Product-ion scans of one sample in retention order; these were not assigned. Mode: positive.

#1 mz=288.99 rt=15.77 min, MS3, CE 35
126.892:100 223.123:41 98.960:14

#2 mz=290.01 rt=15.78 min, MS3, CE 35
254.296:100 272.070:43 169.630:15 163.814:13 145.861:11 208.088:9 223.720:8 242.183:8 110.912:7 233.260:6 144.959:4 127.887:4 87.992:4

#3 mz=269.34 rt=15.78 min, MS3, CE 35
213.220:100 253.376:35 212.055:31 166.836:9

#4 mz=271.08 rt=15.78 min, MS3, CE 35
253.188:100 235.120:49 126.992:40 204.826:20 193.036:18 109.024:13 186.926:11 162.866:11 142.963:10 210.888:10 240.693:10 156.773:9 197.024:9 195.143:9 216.897:7 222.892:6 161.130:6 214.997:6 146.922:5 189.092:5 173.061:5 126.359:5

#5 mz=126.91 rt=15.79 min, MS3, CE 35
108.920:100 98.842:52 68.967:21 82.882:14

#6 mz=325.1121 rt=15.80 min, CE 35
288.825:100 271.099:23 258.876:15 306.975:13 163.002:10 252.992:7 144.970:7

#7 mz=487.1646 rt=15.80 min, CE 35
324.984:100 288.915:28 469.263:7 451.000:7 307.136:5 271.105:4

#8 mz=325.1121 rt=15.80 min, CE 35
289.922:100 289.240:42 308.066:38 268.787:26 272.013:21 260.000:14 254.102:9 162.877:8 163.894:8 307.167:7 224.097:7 146.050:6 280.184:6

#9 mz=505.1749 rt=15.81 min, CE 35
325.028:100 486.809:88 461.343:21 450.514:9 309.191:9 405.450:8 253.184:6 464.433:4 342.793:4 434.018:4

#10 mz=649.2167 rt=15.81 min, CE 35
325.107:100 288.817:19 258.961:14 253.081:10 469.131:8 486.417:7 631.479:5 450.848:5 468.469:4 420.259:4 287.241:4

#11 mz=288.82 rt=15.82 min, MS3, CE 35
253.070:100 271.002:79 211.093:43 126.943:38 225.108:24 153.140:22 223.062:22 100.807:20 243.096:15 259.011:12 110.795:12 213.196:11 180.711:10 188.939:8 241.109:7 193.242:6 162.755:6 137.173:6 132.946:6 202.631:5 144.833:4

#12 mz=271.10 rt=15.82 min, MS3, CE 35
253.094:100 241.188:69 235.135:35 192.991:19 96.904:18 217.075:15 145.124:14 139.238:11 181.038:9 144.479:8 126.946:8 189.085:7 154.915:7 215.171:6 177.152:6 151.042:6 141.055:5 163.177:5 187.112:5 224.824:4 81.211:4

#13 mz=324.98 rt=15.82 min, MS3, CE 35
288.929:100 270.953:51 229.008:29 163.051:19 307.123:18 286.038:14 247.148:14 161.862:10 225.077:9 217.225:6 144.878:6 126.914:5

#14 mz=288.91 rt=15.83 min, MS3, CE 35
253.239:100 271.083:93

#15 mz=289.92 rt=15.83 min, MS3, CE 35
272.191:100 253.934:60 226.118:32 262.334:32 260.140:23 212.331:19 243.049:14 164.084:12 241.814:12 148.975:11 187.827:9 127.119:9 128.028:7

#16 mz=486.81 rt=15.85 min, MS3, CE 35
468.311:100 277.394:50 398.903:47 469.508:45 288.220:43 432.401:40 347.123:32 233.075:31 420.516:26 176.420:15

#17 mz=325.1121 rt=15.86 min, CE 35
288.782:100 270.960:24 307.006:12 162.827:12 258.957:12 253.052:7 144.944:6 258.218:4

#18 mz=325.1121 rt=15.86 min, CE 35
289.830:100 272.103:27 308.093:9 253.890:6 163.918:6 269.131:6

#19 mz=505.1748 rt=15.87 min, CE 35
486.314:100 325.035:81 487.015:73 451.100:33 343.083:27 421.464:21 423.435:18 307.183:16 408.196:14 361.138:11 321.148:10 469.135:9 459.736:8 403.440:8 241.120:7 326.213:7 501.715:7 432.940:5 184.992:5 243.089:5 488.217:4 258.720:4

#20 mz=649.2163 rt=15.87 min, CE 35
325.046:100 486.361:13 289.216:8 223.214:7 487.096:7 631.291:7 271.060:7 613.489:6

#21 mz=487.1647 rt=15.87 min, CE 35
325.993:100 324.987:60 288.866:34 470.489:21 362.396:19 469.733:15 290.066:13 344.763:12 308.001:9 451.428:9 254.090:6 452.428:5 321.306:5

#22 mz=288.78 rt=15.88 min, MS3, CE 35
271.006:100 253.035:88 241.179:52 163.118:38 229.304:34 243.068:30 124.816:25 126.993:15 129.023:15 147.119:14 259.203:13 271.629:13 225.002:12 144.927:11 227.165:10 196.979:10 203.170:10 175.231:10 151.194:9 133.077:8 223.120:7 117.013:6 198.817:6 122.974:6 173.091:6 210.603:4 168.930:4

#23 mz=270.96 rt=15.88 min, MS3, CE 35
252.911:100 241.217:38 235.060:29 225.161:23 181.156:21 145.008:19 126.964:17 216.965:17 193.205:15 207.043:13 188.954:10 165.040:9 177.065:8 153.035:8 122.971:7 162.987:7 213.990:6 211.011:5 223.214:5 130.789:4 243.094:4 108.896:4

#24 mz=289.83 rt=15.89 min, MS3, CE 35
260.806:100 272.132:74 253.877:58 244.181:43 208.329:39 169.875:29 217.188:19 223.051:16

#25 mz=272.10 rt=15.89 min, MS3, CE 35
254.078:100 236.089:45 193.021:37 241.870:33 151.356:26 196.177:23 218.192:22 110.267:19 146.153:17 181.962:14 208.065:13 204.946:10 198.105:9 177.935:8 139.826:7 194.211:5

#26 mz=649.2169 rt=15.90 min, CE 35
325.053:100 486.780:20 288.760:16 271.096:11 630.856:8 469.027:5 307.206:5 451.144:4

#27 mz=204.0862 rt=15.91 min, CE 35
167.908:100 113.916:56 186.074:38 125.998:26 138.010:26 155.994:24 95.947:14 143.907:12 150.006:7 144.898:4

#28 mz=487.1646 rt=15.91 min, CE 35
326.057:100 324.888:73 470.124:22 288.988:19 290.084:12 272.026:10 469.270:9 479.380:9 369.992:7 307.687:6 271.096:6

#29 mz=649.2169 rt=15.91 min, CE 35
326.053:100 632.103:59 324.898:57 487.015:24 242.021:15 566.678:12 452.157:11 272.148:10 645.004:10 289.286:10 335.704:9 505.699:9 590.445:7 223.203:7 468.771:6 470.259:5 583.809:4

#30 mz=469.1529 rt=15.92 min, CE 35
451.187:100 325.114:50 307.196:39 271.143:28 432.911:23 391.272:19 381.415:17 442.211:16 289.028:13 403.079:12 288.337:10 198.842:9 162.844:9 204.948:8 363.294:8 441.332:7 414.687:7 380.678:5 158.956:4 449.174:4

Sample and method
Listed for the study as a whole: food metagenome, blank sample
Instrument: LTQ-FT (Thermo Fisher Scientific)
Sample: organism: food metagenome; food: Honey
Project: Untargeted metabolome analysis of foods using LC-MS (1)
